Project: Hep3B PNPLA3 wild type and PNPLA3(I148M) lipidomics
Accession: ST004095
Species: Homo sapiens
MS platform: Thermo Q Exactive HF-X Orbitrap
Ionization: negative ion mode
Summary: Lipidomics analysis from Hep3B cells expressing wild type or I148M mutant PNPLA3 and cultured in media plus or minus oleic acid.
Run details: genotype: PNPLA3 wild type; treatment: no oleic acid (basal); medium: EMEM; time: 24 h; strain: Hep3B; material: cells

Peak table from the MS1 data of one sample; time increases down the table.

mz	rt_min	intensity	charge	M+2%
707.466	9.89	6.1e4	-	-
1515.986	9.89	5.5e4	1	-
283.191	9.89	4.3e4	-	-
872.468	9.91	2.0e5	1	-
822.452	9.91	9.4e4	1	-
664.477	9.91	9.1e4	-	-
645.451	9.91	6.9e4	-	-
1565.999	9.91	6.7e4	1	-
782.896	9.91	5.9e4	-	-
716.615	9.91	5.8e4	-	-
833.473	9.91	5.7e4	-	-
228.905	9.91	5.0e4	-	-
741.527	9.91	5.0e4	-	-
788.916	9.91	4.9e4	-	-
384.935	9.91	3.7e4	-	-
718.483	9.92	1.1e5	-	-
750.606	9.92	4.0e4	-	-
787.475	9.94	1.6e5	-	-
763.562	9.94	1.6e5	-	-
851.488	9.94	9.9e4	-	-
934.439	9.94	7.3e4	-	-
774.487	9.94	5.8e4	-	-
227.092	9.94	5.8e4	-	-
595.326	9.94	5.2e4	-	-
1002.427	9.94	5.1e4	-	-
311.223	9.94	4.2e4	-	-
329.033	9.95	7.1e4	-	-
203.060	9.95	5.1e4	-	-
676.493	9.97	1.2e5	-	-
715.613	9.97	9.9e4	-	-
215.128	9.97	4.8e4	-	-
780.480	9.98	1.5e5	-	-
344.979	9.98	7.3e4	-	-
1110.687	9.98	4.3e4	-	-
830.496	10.00	1.7e5	-	-
785.536	10.00	1.5e5	-	-
876.572	10.00	1.1e5	-	-
313.238	10.00	6.2e4	-	-
862.560	10.01	2.9e5	1	-
1512.027	10.01	1.1e5	-	-
730.548	10.03	2.7e5	1	-
740.525	10.03	1.3e5	-	-
786.536	10.03	1.2e5	-	-
1022.490	10.03	1.1e5	-	-
529.390	10.03	1.1e5	-	-
759.565	10.03	1.1e5	-	-
1588.056	10.03	1.1e5	1	76
1028.506	10.03	1.1e5	-	-
824.375	10.03	9.8e4	-	-
242.176	10.03	7.2e4	-	-
295.228	10.03	5.6e4	-	-
825.622	10.04	2.0e5	-	-
824.963	10.04	1.8e5	-	-
814.517	10.04	1.8e5	-	-
1672.078	10.04	1.5e5	1	65
206.142	10.04	1.5e5	-	-
926.592	10.04	1.3e5	1	-
825.105	10.04	1.1e5	-	-
1516.049	10.04	8.0e4	1	-
747.563	10.04	7.6e4	-	-
297.243	10.04	6.2e4	-	-
285.207	10.04	5.1e4	-	-
1564.048	10.04	4.8e4	-	-
818.680	10.06	1.2e5	-	-
825.995	10.06	1.1e5	-	-
1024.669	10.06	5.9e4	-	-
824.980	10.07	2.2e5	2	-
845.519	10.07	2.0e5	1	-
766.529	10.07	2.0e5	1	-
206.136	10.07	1.5e5	-	-
908.506	10.07	1.3e5	-	-
206.387	10.07	7.9e4	-	-
206.392	10.07	7.5e4	-	-
1029.510	10.07	7.1e4	-	-
954.502	10.09	2.9e5	1	-
825.457	10.09	2.3e5	-	-
938.525	10.09	1.1e5	1	-
824.715	10.09	8.0e4	-	-
1581.092	10.09	7.5e4	1	-
483.442	10.09	6.9e4	-	-
302.827	10.09	6.6e4	-	-
239.092	10.09	6.6e4	-	-
1631.108	10.10	1.7e5	1	-
214.135	10.10	1.6e5	-	-
1848.210	10.10	1.3e5	1	63
1538.042	10.10	1.2e5	-	-
816.514	10.10	7.3e4	-	-
1023.494	10.10	7.0e4	-	-
1022.663	10.12	2.8e5	1	-
1136.655	10.12	1.3e5	-	-
835.532	10.13	2.9e5	-	-
724.493	10.13	7.6e4	-	-
1630.106	10.15	1.8e5	-	-
872.537	10.15	1.4e5	-	-
918.548	10.16	2.5e5	1	-
817.692	10.16	1.6e5	-	-
221.154	10.18	9.2e4	-	-
1554.069	10.18	7.7e4	-	-
871.534	10.19	3.2e5	-	-
736.865	10.19	1.8e5	-	-
736.140	10.19	1.3e5	-	-
873.470	10.19	1.1e5	-	-
1454.023	10.19	8.2e4	-	-
730.704	10.21	1.9e5	-	-
838.540	10.21	1.7e5	-	-
300.096	10.21	6.3e4	-	-
785.516	10.22	2.6e5	-	-
866.450	10.22	2.6e5	-	-
742.350	10.22	1.8e5	-	-
736.113	10.22	1.8e5	-	-
731.693	10.22	9.6e4	-	-
907.619	10.24	2.9e5	-	-
872.468	10.24	2.3e5	-	-
836.541	10.24	9.4e4	-	-
788.508	10.24	8.6e4	-	-
1568.072	10.24	7.9e4	-	-
831.648	10.24	7.2e4	-	-
674.477	10.25	3.1e5	1	-
1542.056	10.25	2.9e5	1	50
816.655	10.25	1.5e5	-	-
236.105	10.26	8.9e4	-	-
715.613	10.26	8.4e4	-	-
730.652	10.26	8.1e4	-	-
893.469	10.28	1.3e5	-	-
748.613	10.30	2.4e5	-	-
815.507	10.30	1.7e5	-	-
687.480	10.30	1.1e5	-	-
294.179	10.30	9.8e4	-	-
551.479	10.30	8.3e4	-	-
898.482	10.31	2.4e5	-	-
927.523	10.31	1.6e5	-	-
768.679	10.31	1.5e5	-	-
756.411	10.31	1.4e5	-	-
1511.032	10.31	1.0e5	-	-
280.983	10.31	6.2e4	-	-
1526.021	10.32	2.9e5	1	47
762.118	10.32	1.4e5	-	-
798.563	10.32	9.9e4	-	-
773.641	10.32	7.8e4	-	-
815.652	10.34	2.2e5	-	-
892.466	10.34	1.9e5	-	-
727.601	10.34	1.6e5	-	-
846.530	10.34	1.3e5	-	-
876.497	10.34	9.7e4	-	-
302.829	10.34	8.9e4	-	-
1432.133	10.34	8.6e4	-	-
211.097	10.34	6.2e4	-	-
800.613	10.35	2.6e5	-	-
735.582	10.35	1.8e5	1	-
859.585	10.35	1.5e5	1	-
1537.044	10.35	1.4e5	-	-
508.473	10.35	1.4e5	-	-
899.486	10.35	1.4e5	-	-
571.470	10.35	1.2e5	1	-
785.531	10.35	1.2e5	-	-
544.450	10.35	1.0e5	-	-
749.607	10.35	8.1e4	-	-
1459.154	10.35	7.5e4	-	-
951.523	10.37	1.8e5	-	-
743.595	10.37	1.6e5	1	-
795.588	10.37	1.6e5	1	-
953.535	10.37	1.4e5	-	-
823.624	10.37	1.1e5	-	-
843.593	10.38	3.6e5	1	29
740.519	10.38	1.5e5	-	-
249.978	10.38	1.1e5	-	-
236.105	10.38	1.0e5	-	-
728.603	10.38	8.7e4	-	-
462.323	10.38	7.4e4	-	-
764.604	10.38	6.4e4	-	-
474.286	10.38	6.3e4	-	-
727.645	10.40	2.1e5	-	-
299.919	10.40	1.4e5	-	-
908.622	10.40	7.2e4	-	-
840.615	10.40	5.1e4	-	-
760.558	10.41	2.4e5	1	-
1094.684	10.41	1.6e5	1	-
699.617	10.41	1.2e5	1	-
780.480	10.41	8.7e4	-	-
767.302	10.41	8.6e4	-	-
779.843	10.41	8.3e4	-	-
723.502	10.41	4.4e4	-	-
244.985	10.43	1.5e5	-	-
926.592	10.43	7.9e4	-	-
220.877	10.43	6.4e4	-	-
219.878	10.43	5.8e4	-	-
226.978	10.44	2.6e5	-	-
833.519	10.44	2.4e5	-	-
773.617	10.44	1.6e5	-	-
241.996	10.44	7.2e4	-	-
777.592	10.44	5.6e4	-	-
839.613	10.44	5.1e4	-	-
728.647	10.44	4.3e4	-	-
499.435	10.44	4.2e4	-	-
909.507	10.46	1.6e5	1	-
903.492	10.46	1.2e5	-	-
773.600	10.46	1.2e5	-	-
743.634	10.46	7.9e4	-	-
960.521	10.46	6.6e4	-	-
773.945	10.46	6.3e4	-	-
312.172	10.46	5.9e4	-	-
794.557	10.47	2.5e5	-	-
868.532	10.47	1.6e5	-	-
271.016	10.47	1.1e5	-	-
811.547	10.47	8.8e4	-	-
207.088	10.47	7.9e4	-	-
300.096	10.47	6.0e4	-	-
849.563	10.49	2.4e5	-	-
701.616	10.49	4.8e4	-	-
232.986	10.49	4.7e4	-	-
818.496	10.50	1.4e5	-	-
939.523	10.50	1.3e5	-	-
843.526	10.50	1.0e5	-	-
841.629	10.50	9.2e4	-	-
829.595	10.50	7.6e4	-	-
712.656	10.50	5.9e4	-	-
807.500	10.52	1.3e5	-	-
795.556	10.52	1.0e5	-	-
707.487	10.53	2.3e5	-	-
1476.099	10.53	1.6e5	1	84
738.543	10.53	9.4e4	-	-
1574.103	10.53	8.1e4	-	-
728.524	10.53	7.7e4	-	-
860.586	10.53	6.4e4	-	-
742.633	10.55	1.5e5	-	-
747.629	10.56	3.6e5	-	-
1487.079	10.56	1.5e5	1	-
932.633	10.56	8.5e4	-	-
841.566	10.56	7.1e4	-	-
747.192	10.57	2.5e5	2	-
214.389	10.57	2.2e5	-	-
800.613	10.57	1.8e5	-	-
1504.116	10.57	9.8e4	-	-
239.092	10.57	6.2e4	-	-
1511.083	10.59	1.8e5	1	-
831.530	10.59	8.9e4	-	-
876.525	10.59	8.7e4	-	-
1527.110	10.59	6.4e4	-	-
747.956	10.60	2.3e5	-	-
741.648	10.60	2.3e5	-	-
1518.120	10.60	1.8e5	1	-
748.490	10.60	1.8e5	-	-
688.495	10.60	1.2e5	-	-
844.597	10.60	9.8e4	-	-
730.657	10.60	8.4e4	-	-
816.655	10.62	1.4e5	-	-
1553.127	10.63	3.3e5	1	62
534.489	10.63	2.8e5	1	-
597.485	10.63	2.3e5	-	-
737.536	10.63	1.6e5	-	-
570.466	10.63	1.4e5	-	-
945.511	10.63	1.2e5	-	-
1547.108	10.63	1.0e5	-	-
1026.253	10.65	1.2e5	-	-
986.535	10.66	1.2e5	-	-
344.979	10.66	9.0e4	-	-
865.579	10.66	5.2e4	-	-
210.884	10.68	1.0e5	-	-
792.549	10.68	7.4e4	-	-
482.336	10.68	6.7e4	-	-
212.646	10.68	6.5e4	-	-
1656.120	10.69	2.5e5	1	72
854.575	10.69	2.0e5	-	-
857.836	10.69	1.1e5	-	-
820.570	10.69	1.1e5	-	-
840.530	10.69	9.9e4	-	-
843.377	10.69	9.5e4	-	-
952.608	10.69	7.9e4	-	-
212.640	10.69	6.8e4	-	-
269.212	10.69	4.6e4	-	-
473.282	10.71	3.2e5	-	-
815.651	10.71	2.5e5	-	-
823.549	10.71	2.4e5	-	-
732.625	10.71	1.3e5	-	-
831.648	10.71	1.3e5	-	-
686.477	10.72	2.3e5	-	-
849.565	10.72	1.4e5	-	-
914.577	10.72	1.0e5	-	-
728.603	10.72	5.6e4	-	-
365.342	10.74	3.0e5	-	-
561.228	10.74	3.0e5	-	-
475.360	10.74	2.8e5	-	-
562.229	10.74	2.2e5	-	-
479.352	10.74	2.2e5	-	-
701.497	10.74	2.2e5	-	-
806.541	10.74	1.8e5	-	-
297.153	10.74	1.8e5	-	-
1488.167	10.74	1.7e5	1	-
455.411	10.74	1.7e5	-	-
264.934	10.74	1.5e5	-	-
397.369	10.74	1.2e5	-	-
411.384	10.74	1.2e5	-	-
504.354	10.74	1.0e5	-	-
519.348	10.74	7.3e4	-	-
736.492	10.75	3.5e5	-	-
722.616	10.75	3.1e5	1	-
560.229	10.75	3.0e5	-	-
557.229	10.75	2.8e5	-	-
1453.096	10.75	2.6e5	1	-
473.344	10.75	2.6e5	-	-
325.184	10.75	2.4e5	-	-
781.632	10.75	2.4e5	-	-
531.350	10.75	2.3e5	-	-
483.442	10.75	1.9e5	-	-
439.416	10.75	1.7e5	-	-
467.447	10.75	1.4e5	-	-
1025.253	10.75	1.4e5	-	-
453.431	10.75	1.4e5	-	-
511.326	10.75	1.4e5	-	-
1027.254	10.75	8.3e4	-	-
732.497	10.77	3.2e5	-	-
559.227	10.77	2.2e5	-	-
659.466	10.77	2.2e5	-	-
425.400	10.77	1.8e5	-	-
724.493	10.77	1.8e5	-	-
902.591	10.77	1.4e5	-	-
748.608	10.77	1.4e5	-	-
242.176	10.77	1.4e5	-	-
329.233	10.77	1.3e5	-	-
752.576	10.77	1.1e5	-	-
297.162	10.77	1.1e5	-	-
313.238	10.77	1.1e5	-	-
265.148	10.77	1.1e5	-	-
441.395	10.77	7.4e4	-	-
719.586	10.78	3.0e5	1	48
745.505	10.78	2.0e5	-	-
339.200	10.78	1.8e5	-	-
864.555	10.78	1.8e5	-	-
886.507	10.78	1.6e5	-	-
481.463	10.78	9.5e4	-	-
737.580	10.78	7.8e4	-	-
250.964	10.78	7.1e4	-	-
762.909	10.80	2.8e5	1	-
751.563	10.80	2.7e5	-	-
762.132	10.80	2.7e5	2	-
1568.067	10.80	2.6e5	1	-
1447.122	10.80	2.5e5	1	-
1465.075	10.80	2.3e5	-	-
734.536	10.80	1.6e5	-	-
750.918	10.80	1.5e5	-	-
474.286	10.80	1.3e5	-	-
481.332	10.81	2.7e5	-	-
898.482	10.81	2.3e5	-	-
880.487	10.81	1.3e5	-	-
1500.146	10.81	9.1e4	-	-
892.466	10.83	2.6e5	1	-
1537.026	10.83	1.8e5	-	-
692.515	10.84	1.8e5	-	-
757.403	10.84	1.7e5	-	-
756.556	10.84	1.7e5	-	-
769.696	10.84	1.4e5	-	-
1466.077	10.84	1.4e5	-	-
768.678	10.85	2.8e5	-	-
756.413	10.85	2.7e5	-	-
876.497	10.85	1.8e5	-	-
1552.036	10.87	2.4e5	1	80
783.517	10.87	2.3e5	-	-
711.653	10.87	1.5e5	-	-
752.496	10.87	1.4e5	-	-
214.391	10.89	3.6e5	-	-
713.560	10.89	2.4e5	-	-
864.575	10.90	2.7e5	-	-
846.539	10.91	3.2e5	1	-
776.700	10.91	2.7e5	-	-
777.938	10.91	2.2e5	-	-
772.517	10.91	1.8e5	-	-
912.520	10.91	1.6e5	-	-
879.589	10.91	1.6e5	-	-
770.240	10.93	1.9e5	-	-
1506.125	10.93	1.3e5	-	-
1576.077	10.94	1.9e5	1	-
302.829	10.94	1.6e5	-	-
793.534	10.97	2.6e5	-	-
783.903	10.97	2.2e5	-	-
771.271	10.97	2.2e5	-	-
716.488	10.97	1.5e5	-	-
248.973	10.97	1.4e5	-	-
906.503	10.99	3.4e5	1	-
776.414	10.99	2.9e5	-	-
1570.085	10.99	2.8e5	1	-
811.534	11.00	3.3e5	-	-
802.515	11.00	1.7e5	-	-
747.611	11.00	1.5e5	-	-
1532.088	11.02	2.3e5	-	-
843.552	11.02	1.5e5	-	-
956.521	11.03	2.9e5	-	-
777.946	11.03	2.4e5	-	-
722.536	11.03	2.2e5	1	-
1627.094	11.03	2.1e5	-	-
806.573	11.03	1.5e5	-	-
928.607	11.05	2.7e5	-	-
833.572	11.05	1.7e5	-	-
890.526	11.05	1.6e5	-	-
206.645	11.06	2.1e5	-	-
819.683	11.07	2.9e5	-	-
206.640	11.07	2.3e5	3	-
1533.089	11.07	2.1e5	-	-
206.891	11.07	1.7e5	-	-
1626.093	11.07	1.6e5	-	-
206.896	11.07	1.4e5	-	-
